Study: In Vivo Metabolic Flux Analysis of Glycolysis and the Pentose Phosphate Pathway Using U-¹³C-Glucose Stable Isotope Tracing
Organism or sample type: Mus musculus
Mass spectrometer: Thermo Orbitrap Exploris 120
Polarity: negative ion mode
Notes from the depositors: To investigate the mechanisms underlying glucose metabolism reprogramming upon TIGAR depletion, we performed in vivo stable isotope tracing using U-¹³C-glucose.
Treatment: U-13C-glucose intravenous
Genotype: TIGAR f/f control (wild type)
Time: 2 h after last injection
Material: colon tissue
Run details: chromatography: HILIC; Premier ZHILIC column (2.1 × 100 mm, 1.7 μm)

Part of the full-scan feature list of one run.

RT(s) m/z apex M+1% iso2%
251 399.980 1.8e6 - -
251 127.001 1.0e6 - -
251 611.041 7.6e5 - -
251 701.022 5.9e5 - -
251 447.067 5.0e5 - -
251 99.006 3.9e5 - -
251 362.982 3.3e5 - -
252 903.005 2.1e6 - -
252 693.044 6.8e5 - -
252 280.979 4.4e5 - -
252 76.256 4.1e5 - -
252 452.020 3.6e5 - -
252 568.009 3.4e5 - -
252 606.748 3.3e5 - -
252 526.987 3.3e5 - -
252 416.053 2.4e5 - -
252 895.018 5.3e5 - -
252 727.992 5.0e5 - -
252 492.990 4.6e5 - -
252 977.020 4.4e5 - -
252 410.987 4.3e5 - -
252 92.034 4.3e5 - -
252 938.081 3.3e5 - -
252 574.993 7.8e5 - -
252 120.032 2.8e5 - -
252 985.008 1.7e6 - -
252 891.025 6.0e5 - -
252 973.530 4.8e5 - -
252 427.019 3.1e5 - -
252 367.029 2.8e5 - -
253 645.989 7.5e5 - -
253 449.032 4.2e5 - -
253 644.991 4.0e5 - -
253 690.994 3.3e5 - -
253 91.050 3.3e5 - -
253 400.977 2.6e5 - -
253 181.029 1.1e6 - -
253 822.006 6.9e5 - -
253 732.016 4.7e5 - -
253 650.013 3.8e5 - -
253 608.991 3.1e5 - -
253 141.035 2.7e5 - -
253 108.012 1.4e6 - -
253 141.014 1.2e6 - -
253 141.022 1.1e6 - -
254 738.999 1.6e6 - -
254 316.979 5.0e5 - -
254 944.007 4.7e5 - -
254 904.009 4.4e5 - -
254 345.015 4.1e5 - -
254 320.997 2.4e5 - -
254 181.029 2.0e6 - -
254 656.996 1.4e6 - -
254 480.985 1.3e6 - -
254 563.986 1.2e6 - -
254 562.988 6.3e5 - -
254 646.990 2.8e5 - -
254 279.233 2.6e5 - -
255 1010.045 5.0e5 - -
255 495.062 3.3e5 - -
255 846.040 1.7e6 24 9
255 112.052 1.6e6 - -
255 317.977 1.4e6 - -
255 249.053 1.2e6 - -
255 928.043 9.7e5 34 -
255 698.008 3.8e5 - -
255 577.065 3.4e5 - -
255 895.041 3.1e5 - -
255 705.995 2.7e5 - -
255 952.004 2.6e5 - -
255 870.001 2.5e5 - -
255 321.017 2.3e5 - -
255 239.014 1.3e6 - -
255 485.023 1.1e6 13 -
255 567.026 1.0e6 15 -
255 731.033 9.2e5 22 -
255 403.020 8.1e5 15 -
255 145.966 7.0e5 - -
255 813.036 6.7e5 26 -
255 787.998 2.9e5 - -
255 780.010 2.8e5 - -
255 698.028 2.6e5 - -
255 659.068 2.6e5 - -
255 649.029 1.1e6 16 -
256 616.005 5.1e5 - -
256 534.002 3.3e5 - -
256 220.026 2.8e5 - -
256 520.023 2.4e5 - -
256 202.029 3.1e5 - -
256 413.059 2.3e5 - -
257 204.124 3.0e5 - -
257 423.112 3.1e5 - -
257 341.109 1.6e6 13 -
257 221.031 4.2e5 - -
257 230.065 2.9e5 - -
258 241.093 2.0e6 10 2
258 208.119 1.4e6 9 -
258 119.017 7.7e5 5 -
258 378.104 3.0e5 13 -
258 135.030 2.1e6 - -
